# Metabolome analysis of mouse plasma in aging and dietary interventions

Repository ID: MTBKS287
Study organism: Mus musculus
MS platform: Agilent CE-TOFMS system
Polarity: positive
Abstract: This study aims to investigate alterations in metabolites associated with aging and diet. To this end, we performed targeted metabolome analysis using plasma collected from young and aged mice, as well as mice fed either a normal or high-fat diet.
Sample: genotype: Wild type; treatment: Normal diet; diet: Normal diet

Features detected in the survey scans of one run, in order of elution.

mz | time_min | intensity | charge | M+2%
66.160 | 29.43 | 1.3e4 | - | -
66.540 | 29.43 | 5.1e3 | - | -
67.276 | 29.43 | 2.7e3 | - | -
385.291 | 29.44 | 2.6e3 | - | -
64.016 | 29.45 | 3.4e3 | - | -
64.980 | 29.46 | 2.7e3 | - | -
164.984 | 29.47 | 2.7e3 | - | -
66.766 | 29.48 | 4.0e3 | - | -
67.285 | 29.49 | 2.7e3 | - | -
55.037 | 29.52 | 1.1e4 | - | -
66.827 | 29.52 | 3.8e3 | - | -
66.328 | 29.53 | 6.7e3 | - | -
87.084 | 29.54 | 2.8e3 | - | -
66.024 | 29.56 | 9.2e3 | - | -
297.239 | 29.57 | 2.9e3 | - | -
66.380 | 29.62 | 6.3e3 | - | -
66.653 | 29.62 | 4.4e3 | - | -
68.018 | 29.62 | 4.2e3 | - | -
64.975 | 29.63 | 2.8e3 | - | -
66.983 | 29.64 | 3.3e3 | - | -
182.033 | 29.64 | 3.2e3 | - | -
425.219 | 29.65 | 7.0e3 | - | -
64.998 | 29.65 | 2.6e3 | - | -
66.945 | 29.73 | 3.4e3 | - | -
67.318 | 29.76 | 2.6e3 | - | -
116.996 | 29.81 | 5.2e3 | - | -
67.021 | 29.81 | 3.2e3 | - | -
55.037 | 29.84 | 1.1e4 | - | -
68.076 | 29.84 | 2.7e3 | - | -
66.973 | 29.85 | 3.3e3 | - | -
297.245 | 29.85 | 2.6e3 | - | -
68.015 | 29.87 | 4.3e3 | - | -
107.069 | 29.87 | 3.8e3 | - | -
129.034 | 29.87 | 2.7e3 | - | -
65.827 | 29.88 | 1.2e4 | - | -
66.851 | 29.88 | 3.7e3 | - | -
66.305 | 29.92 | 6.9e3 | - | -
116.996 | 29.92 | 6.5e3 | - | -
134.997 | 29.92 | 6.5e3 | - | -
151.095 | 29.93 | 4.1e3 | - | -
68.019 | 29.95 | 3.7e3 | - | -
182.038 | 29.95 | 2.9e3 | - | -
66.874 | 29.96 | 3.6e3 | - | -
66.907 | 29.96 | 3.5e3 | - | -
65.944 | 29.98 | 9.6e3 | - | -
66.427 | 30.01 | 5.9e3 | - | -
67.021 | 30.01 | 3.3e3 | - | -
66.775 | 30.02 | 3.9e3 | - | -
64.980 | 30.02 | 2.7e3 | - | -
66.230 | 30.03 | 7.9e3 | - | -
84.962 | 30.04 | 3.2e3 | - | -
64.017 | 30.06 | 3.7e3 | - | -
385.291 | 30.06 | 2.7e3 | - | -
297.245 | 30.11 | 2.6e3 | - | -
267.228 | 30.12 | 2.6e3 | - | -
97.171 | 30.13 | 9.0e3 | - | -
93.051 | 30.14 | 3.0e3 | - | -
135.027 | 30.18 | 2.7e3 | - | -
66.230 | 30.19 | 8.7e3 | - | -
151.095 | 30.19 | 4.0e3 | - | -
65.878 | 30.21 | 1.1e4 | - | -
135.023 | 30.23 | 3.0e3 | - | -
116.996 | 30.24 | 5.7e3 | - | -
68.017 | 30.25 | 3.8e3 | - | -
297.239 | 30.25 | 2.8e3 | - | -
66.780 | 30.34 | 3.9e3 | - | -
66.305 | 30.37 | 7.0e3 | - | -
65.996 | 30.39 | 9.0e3 | - | -
66.851 | 30.39 | 3.7e3 | - | -
87.080 | 30.39 | 2.8e3 | - | -
55.037 | 30.41 | 1.1e4 | - | -
151.089 | 30.42 | 4.1e3 | - | -
66.568 | 30.43 | 5.0e3 | - | -
135.023 | 30.43 | 3.1e3 | - | -
66.024 | 30.45 | 8.8e3 | - | -
107.072 | 30.48 | 3.7e3 | - | -
66.230 | 30.49 | 8.6e3 | - | -
66.658 | 30.52 | 4.4e3 | - | -
66.573 | 30.54 | 4.9e3 | - | -
117.006 | 30.54 | 2.8e3 | - | -
65.780 | 30.57 | 1.3e4 | - | -
66.253 | 30.57 | 8.0e3 | - | -
67.021 | 30.57 | 3.0e3 | - | -
64.980 | 30.57 | 2.9e3 | - | -
66.804 | 30.58 | 3.7e3 | - | -
65.981 | 30.59 | 9.2e3 | - | -
65.930 | 30.62 | 9.6e3 | - | -
153.030 | 30.63 | 6.6e3 | - | -
65.809 | 30.66 | 1.3e4 | - | -
162.995 | 30.66 | 3.7e3 | - | -
135.027 | 30.66 | 2.8e3 | - | -
66.319 | 30.67 | 6.8e3 | - | -
66.160 | 30.69 | 1.3e4 | - | -
67.011 | 30.71 | 3.1e3 | - | -
68.022 | 30.72 | 3.9e3 | - | -
107.072 | 30.73 | 3.3e3 | - | -
425.219 | 30.75 | 6.3e3 | - | -
66.992 | 30.75 | 3.2e3 | - | -
87.079 | 30.75 | 2.7e3 | - | -
66.029 | 30.78 | 8.4e3 | - | -
182.033 | 30.78 | 3.0e3 | - | -
93.092 | 30.79 | 5.5e3 | - | -
107.069 | 30.79 | 4.0e3 | - | -
66.596 | 30.81 | 4.6e3 | - | -
67.247 | 30.82 | 3.0e3 | - | -
182.038 | 30.82 | 2.9e3 | - | -
162.991 | 30.83 | 5.9e3 | - | -
84.962 | 30.83 | 3.3e3 | - | -
67.200 | 30.83 | 3.0e3 | - | -
134.997 | 30.84 | 6.6e3 | - | -
153.030 | 30.84 | 6.6e3 | - | -
116.991 | 30.84 | 6.4e3 | - | -
135.023 | 30.84 | 3.3e3 | - | -
66.465 | 30.85 | 5.6e3 | - | -
66.230 | 30.86 | 8.2e3 | - | -
65.794 | 30.87 | 1.3e4 | - | -
413.323 | 30.88 | 3.9e3 | - | -
162.995 | 30.89 | 3.8e3 | - | -
84.959 | 30.91 | 2.8e3 | - | -
68.017 | 30.93 | 4.2e3 | - | -
107.072 | 30.93 | 3.9e3 | - | -
125.039 | 30.94 | 3.0e3 | - | -
66.592 | 30.95 | 4.7e3 | - | -
83.149 | 30.96 | 3.0e3 | - | -
311.254 | 30.98 | 5.1e3 | - | -
64.018 | 30.99 | 4.1e3 | - | -
297.239 | 30.99 | 2.7e3 | - | -
66.860 | 31.03 | 3.6e3 | - | -
153.030 | 31.05 | 6.9e3 | - | -
68.071 | 31.06 | 2.7e3 | - | -
66.521 | 31.08 | 5.0e3 | - | -
68.021 | 31.14 | 4.0e3 | - | -
425.213 | 31.15 | 7.0e3 | - | -
66.347 | 31.17 | 6.4e3 | - | -
67.200 | 31.19 | 3.0e3 | - | -
66.582 | 31.21 | 4.7e3 | - | -
66.808 | 31.22 | 3.8e3 | - | -
297.239 | 31.22 | 2.7e3 | - | -
67.025 | 31.23 | 3.3e3 | - | -
55.037 | 31.26 | 1.2e4 | - | -
116.991 | 31.27 | 5.5e3 | - | -
66.954 | 31.33 | 3.4e3 | - | -
66.926 | 31.33 | 3.3e3 | - | -
87.080 | 31.33 | 2.8e3 | - | -
66.323 | 31.35 | 6.9e3 | - | -
162.995 | 31.35 | 3.4e3 | - | -
153.035 | 31.36 | 6.5e3 | - | -
66.964 | 31.36 | 3.1e3 | - | -
66.432 | 31.37 | 5.7e3 | - | -
65.874 | 31.39 | 1.1e4 | - | -
66.181 | 31.44 | 1.3e4 | - | -
151.088 | 31.46 | 4.2e3 | - | -
297.245 | 31.49 | 2.6e3 | - | -
116.996 | 31.51 | 5.3e3 | - | -
66.884 | 31.51 | 3.4e3 | - | -
68.998 | 31.52 | 6.0e3 | - | -
93.052 | 31.54 | 2.6e3 | - | -
97.207 | 31.55 | 2.7e3 | - | -
68.020 | 31.56 | 4.1e3 | - | -
165.059 | 31.62 | 4.4e3 | - | -
487.358 | 31.62 | 3.3e3 | - | -
64.984 | 31.62 | 2.6e3 | - | -
135.027 | 31.63 | 2.7e3 | - | -
377.329 | 31.65 | 3.1e3 | - | -
117.010 | 31.66 | 2.7e3 | - | -
311.254 | 31.68 | 5.0e3 | - | -
66.000 | 31.72 | 8.8e3 | - | -
425.219 | 31.73 | 7.2e3 | - | -
66.719 | 31.74 | 3.9e3 | - | -
107.072 | 31.74 | 3.8e3 | - | -
135.027 | 31.74 | 3.1e3 | - | -
97.216 | 31.78 | 2.6e3 | - | -
66.691 | 31.79 | 4.1e3 | - | -
66.502 | 31.81 | 5.2e3 | - | -
66.568 | 31.82 | 4.9e3 | - | -
84.962 | 31.82 | 3.3e3 | - | -
66.436 | 31.83 | 5.6e3 | - | -
116.996 | 31.83 | 5.2e3 | - | -
153.030 | 31.85 | 7.0e3 | - | -
75.082 | 31.85 | 5.4e3 | - | -
66.160 | 31.86 | 1.3e4 | - | -
66.728 | 31.86 | 4.0e3 | - | -
69.000 | 31.88 | 5.1e3 | - | -
65.818 | 31.89 | 1.2e4 | - | -
68.019 | 31.89 | 4.0e3 | - | -
66.521 | 31.91 | 5.2e3 | - | -
83.149 | 31.91 | 2.8e3 | - | -
55.037 | 31.93 | 1.1e4 | - | -
66.361 | 31.93 | 6.4e3 | - | -
66.907 | 31.93 | 3.3e3 | - | -
66.390 | 31.95 | 6.1e3 | - | -
68.996 | 31.97 | 5.3e3 | - | -
66.648 | 31.97 | 4.5e3 | - | -
66.182 | 31.98 | 1.3e4 | - | -
151.089 | 31.98 | 4.6e3 | - | -
66.230 | 31.99 | 8.1e3 | - | -
385.291 | 32.01 | 2.7e3 | - | -
87.081 | 32.04 | 2.7e3 | - | -
64.016 | 32.06 | 3.4e3 | - | -
66.662 | 32.07 | 4.3e3 | - | -
67.025 | 32.07 | 3.2e3 | - | -
66.639 | 32.08 | 4.3e3 | - | -
66.823 | 32.08 | 3.8e3 | - | -
66.841 | 32.11 | 3.8e3 | - | -
66.160 | 32.12 | 1.3e4 | - | -
162.995 | 32.12 | 3.4e3 | - | -
67.219 | 32.12 | 3.0e3 | - | -
93.052 | 32.12 | 2.8e3 | - | -
66.314 | 32.13 | 7.0e3 | - | -
66.889 | 32.13 | 3.4e3 | - | -
183.211 | 32.13 | 2.6e3 | - | -
67.138 | 32.14 | 4.0e3 | - | -
68.022 | 32.15 | 4.1e3 | - | -
135.027 | 32.16 | 3.0e3 | - | -
65.986 | 32.17 | 9.4e3 | - | -
66.559 | 32.18 | 5.0e3 | - | -
64.019 | 32.18 | 3.6e3 | - | -
197.224 | 32.18 | 2.6e3 | - | -
68.076 | 32.18 | 2.6e3 | - | -
182.033 | 32.19 | 2.9e3 | - | -
67.200 | 32.22 | 3.2e3 | - | -
67.309 | 32.25 | 2.6e3 | - | -
68.018 | 32.26 | 4.2e3 | - | -
66.714 | 32.29 | 4.3e3 | - | -
68.022 | 32.33 | 4.1e3 | - | -
66.196 | 32.34 | 1.0e4 | - | -
64.016 | 32.34 | 3.5e3 | - | -
116.996 | 32.38 | 6.0e3 | - | -
107.069 | 32.38 | 3.6e3 | - | -
135.027 | 32.38 | 3.0e3 | - | -
67.247 | 32.38 | 2.8e3 | - | -
182.038 | 32.39 | 2.6e3 | - | -
162.990 | 32.41 | 5.8e3 | - | -
66.898 | 32.41 | 3.5e3 | - | -
66.230 | 32.42 | 8.2e3 | - | -
151.095 | 32.43 | 4.5e3 | - | -
66.324 | 32.44 | 6.5e3 | - | -
69.000 | 32.44 | 5.0e3 | - | -
97.211 | 32.44 | 2.6e3 | - | -
297.239 | 32.46 | 2.6e3 | 1 | -
66.399 | 32.47 | 6.1e3 | - | -
297.245 | 32.47 | 2.6e3 | - | -
66.596 | 32.48 | 4.7e3 | - | -
64.018 | 32.48 | 4.2e3 | - | -
487.366 | 32.52 | 3.0e3 | 1 | -
66.160 | 32.54 | 1.3e4 | - | -
153.030 | 32.55 | 6.6e3 | - | -
135.027 | 32.55 | 2.7e3 | - | -
97.215 | 32.56 | 2.6e3 | - | -
66.545 | 32.57 | 4.8e3 | - | -
87.080 | 32.58 | 2.7e3 | - | -
297.238 | 32.59 | 2.8e3 | - | -
66.738 | 32.62 | 4.0e3 | - | -
66.024 | 32.64 | 9.0e3 | - | -
68.017 | 32.64 | 4.0e3 | - | -
182.038 | 32.66 | 2.8e3 | - | -
66.945 | 32.68 | 3.4e3 | - | -
425.219 | 32.69 | 6.6e3 | - | -
69.000 | 32.69 | 5.4e3 | - | -
55.037 | 32.71 | 1.1e4 | - | -
66.399 | 32.71 | 5.9e3 | - | -
66.446 | 32.71 | 5.8e3 | - | -
68.998 | 32.71 | 5.5e3 | - | -
68.022 | 32.72 | 4.2e3 | - | -
66.526 | 32.73 | 5.1e3 | - | -
135.027 | 32.73 | 2.6e3 | - | -
66.742 | 32.74 | 3.8e3 | - | -
125.039 | 32.75 | 2.8e3 | - | -
67.304 | 32.75 | 2.7e3 | - | -
116.996 | 32.77 | 5.0e3 | - | -
67.328 | 32.78 | 2.6e3 | - | -
67.171 | 32.79 | 3.4e3 | - | -
183.215 | 32.79 | 2.6e3 | - | -
425.213 | 32.81 | 6.2e3 | - | -
116.986 | 32.83 | 5.0e3 | - | -
66.775 | 32.84 | 3.9e3 | - | -
93.049 | 32.87 | 2.9e3 | - | -
66.700 | 32.92 | 4.2e3 | - | -
66.342 | 32.93 | 6.3e3 | - | -
162.990 | 32.93 | 5.2e3 | - | -
165.063 | 32.95 | 5.3e3 | - | -
135.026 | 32.95 | 2.9e3 | - | -
66.206 | 32.96 | 9.7e3 | - | -
68.024 | 32.96 | 4.0e3 | - | -
182.033 | 32.96 | 2.8e3 | - | -
67.002 | 32.97 | 3.2e3 | - | -
66.813 | 32.99 | 3.7e3 | - | -
83.149 | 33.02 | 2.8e3 | - | -
183.211 | 33.02 | 2.6e3 | - | -
66.024 | 33.03 | 8.9e3 | - | -
107.072 | 33.03 | 3.8e3 | - | -
65.921 | 33.04 | 9.8e3 | - | -
68.020 | 33.04 | 4.3e3 | - | -
297.239 | 33.07 | 2.8e3 | - | -
65.855 | 33.12 | 1.2e4 | - | -
135.022 | 33.12 | 3.2e3 | - | -
182.038 | 33.12 | 2.7e3 | - | -
65.780 | 33.13 | 1.3e4 | - | -
116.991 | 33.14 | 6.4e3 | - | -
165.063 | 33.14 | 4.7e3 | - | -
66.160 | 33.15 | 1.3e4 | - | -
151.095 | 33.15 | 4.2e3 | - | -
182.033 | 33.16 | 3.0e3 | - | -
67.162 | 33.18 | 3.5e3 | - | -
125.039 | 33.18 | 3.0e3 | - | -
267.228 | 33.18 | 2.6e3 | - | -
66.230 | 33.19 | 8.4e3 | - | -
65.996 | 33.21 | 8.8e3 | - | -
116.986 | 33.21 | 5.0e3 | - | -
297.245 | 33.21 | 2.6e3 | - | -
153.035 | 33.22 | 6.8e3 | - | -
67.191 | 33.23 | 3.4e3 | - | -
297.238 | 33.23 | 2.7e3 | - | -
183.211 | 33.25 | 2.9e3 | - | -
68.076 | 33.26 | 2.7e3 | - | -
97.202 | 33.26 | 2.7e3 | - | -
67.219 | 33.27 | 2.8e3 | - | -
66.902 | 33.34 | 3.3e3 | - | -
66.230 | 33.35 | 8.2e3 | - | -
65.902 | 33.36 | 1.0e4 | - | -
66.997 | 33.36 | 3.2e3 | - | -
66.597 | 33.37 | 4.7e3 | - | -
68.017 | 33.37 | 3.6e3 | - | -
65.804 | 33.39 | 1.2e4 | - | -
425.219 | 33.39 | 7.5e3 | - | -
66.620 | 33.39 | 4.5e3 | - | -
66.493 | 33.41 | 5.3e3 | - | -
93.052 | 33.41 | 2.7e3 | - | -
68.022 | 33.42 | 4.1e3 | - | -
116.996 | 33.43 | 5.6e3 | - | -
162.990 | 33.43 | 4.3e3 | - | -
162.995 | 33.44 | 3.8e3 | - | -
67.200 | 33.45 | 3.0e3 | - | -
311.254 | 33.46 | 4.9e3 | - | -
66.851 | 33.46 | 3.7e3 | - | -
67.171 | 33.48 | 3.5e3 | - | -
66.427 | 33.49 | 6.0e3 | - | -
67.247 | 33.49 | 2.7e3 | - | -
83.149 | 33.49 | 2.6e3 | - | -
66.474 | 33.51 | 5.6e3 | - | -
107.072 | 33.51 | 4.0e3 | - | -
66.230 | 33.54 | 8.2e3 | - | -
66.159 | 33.55 | 1.3e4 | - | -
66.196 | 33.56 | 9.6e3 | - | -
385.290 | 33.61 | 2.6e3 | 1 | -
182.038 | 33.63 | 2.6e3 | - | -
67.266 | 33.64 | 2.8e3 | - | -
65.921 | 33.66 | 9.6e3 | - | -
297.245 | 33.66 | 2.6e3 | - | -
67.209 | 33.67 | 3.1e3 | - | -
67.025 | 33.68 | 3.2e3 | - | -
135.027 | 33.69 | 2.6e3 | - | -
182.032 | 33.71 | 3.1e3 | - | -
297.239 | 33.71 | 2.8e3 | - | -
66.596 | 33.73 | 4.8e3 | - | -
67.332 | 33.73 | 2.7e3 | - | -
66.352 | 33.74 | 6.3e3 | - | -
66.615 | 33.74 | 4.6e3 | - | -
311.260 | 33.74 | 4.2e3 | - | -
83.149 | 33.74 | 2.7e3 | - | -
66.206 | 33.75 | 9.6e3 | - | -
75.082 | 33.75 | 5.9e3 | - | -
66.719 | 33.75 | 4.1e3 | - | -
65.958 | 33.76 | 9.3e3 | - | -
66.770 | 33.78 | 3.8e3 | - | -
66.559 | 33.79 | 5.0e3 | - | -
182.038 | 33.82 | 2.8e3 | - | -
135.022 | 33.82 | 2.8e3 | - | -
162.995 | 33.84 | 3.8e3 | - | -
66.870 | 33.84 | 3.5e3 | - | -
297.239 | 33.85 | 2.8e3 | - | -
66.160 | 33.86 | 1.3e4 | - | -
135.027 | 33.87 | 2.7e3 | - | -
182.032 | 33.88 | 2.7e3 | - | -
55.037 | 33.89 | 1.1e4 | - | -
66.230 | 33.89 | 8.8e3 | - | -
151.089 | 33.94 | 4.4e3 | - | -
68.017 | 33.94 | 3.7e3 | - | -
69.000 | 33.95 | 5.0e3 | - | -
67.266 | 33.95 | 2.7e3 | - | -
116.996 | 33.96 | 5.2e3 | - | -
311.254 | 33.96 | 5.0e3 | - | -
93.051 | 33.96 | 3.2e3 | - | -
162.995 | 33.97 | 4.3e3 | - | -
67.025 | 33.97 | 3.3e3 | - | -
134.997 | 33.98 | 6.6e3 | - | -
165.063 | 33.98 | 4.9e3 | - | -
162.990 | 33.98 | 4.6e3 | - | -
73.064 | 34.01 | 6.7e3 | - | -
151.095 | 34.03 | 4.5e3 | - | -
65.818 | 34.05 | 1.2e4 | - | -
153.035 | 34.06 | 6.3e3 | - | -
66.024 | 34.07 | 8.7e3 | - | -
97.211 | 34.09 | 3.6e3 | - | -
67.256 | 34.11 | 2.9e3 | - | -
66.305 | 34.13 | 6.7e3 | - | -
182.032 | 34.13 | 3.0e3 | - | -
66.253 | 34.15 | 7.5e3 | - | -
66.502 | 34.15 | 5.2e3 | - | -
68.022 | 34.15 | 4.1e3 | - | -
